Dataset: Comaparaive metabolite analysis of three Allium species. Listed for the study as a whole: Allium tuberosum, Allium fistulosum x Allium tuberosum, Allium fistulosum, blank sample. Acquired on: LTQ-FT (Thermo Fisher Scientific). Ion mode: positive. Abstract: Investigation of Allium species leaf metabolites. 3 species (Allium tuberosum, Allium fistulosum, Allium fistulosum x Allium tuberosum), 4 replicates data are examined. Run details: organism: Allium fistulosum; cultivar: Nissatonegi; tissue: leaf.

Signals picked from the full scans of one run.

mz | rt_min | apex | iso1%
311.991 | 56.02 | 2.2e4 | -
610.245 | 56.02 | 1.3e4 | -
812.978 | 56.09 | 1.7e4 | -
1119.732 | 56.09 | 1.4e4 | -
811.877 | 56.09 | 1.4e4 | -
541.283 | 56.12 | 4.0e4 | -
380.033 | 56.12 | 3.2e4 | -
834.411 | 56.12 | 3.0e4 | -
811.942 | 56.12 | 2.2e4 | 32
821.409 | 56.12 | 1.8e4 | -
1116.561 | 56.12 | 1.8e4 | -
540.605 | 56.12 | 1.7e4 | 110
815.008 | 56.12 | 1.6e4 | 40
269.948 | 56.12 | 1.6e4 | -
1495.667 | 56.12 | 1.4e4 | -
376.039 | 56.14 | 1.0e5 | -
265.955 | 56.14 | 6.7e4 | -
821.400 | 56.14 | 1.9e4 | -
829.374 | 56.17 | 2.1e4 | 68
626.347 | 56.17 | 1.8e4 | -
236.184 | 56.19 | 3.3e4 | -
415.701 | 56.26 | 1.3e4 | -
816.971 | 56.29 | 3.0e4 | -
814.973 | 56.29 | 2.6e4 | -
265.954 | 56.31 | 8.8e4 | -
1081.559 | 56.38 | 1.5e4 | -
267.952 | 56.41 | 6.2e4 | -
236.184 | 56.41 | 4.4e4 | -
308.005 | 56.41 | 4.0e4 | -
609.314 | 56.41 | 2.5e4 | -
313.994 | 56.41 | 1.8e4 | -
308.008 | 56.41 | 1.4e4 | -
814.961 | 56.46 | 1.6e4 | -
310.002 | 56.48 | 4.7e4 | -
815.009 | 56.50 | 1.3e4 | -
265.954 | 56.53 | 6.2e4 | -
547.937 | 56.58 | 1.6e4 | -
265.954 | 56.65 | 6.2e4 | -
267.952 | 56.67 | 5.2e4 | -
829.374 | 56.70 | 1.4e4 | -
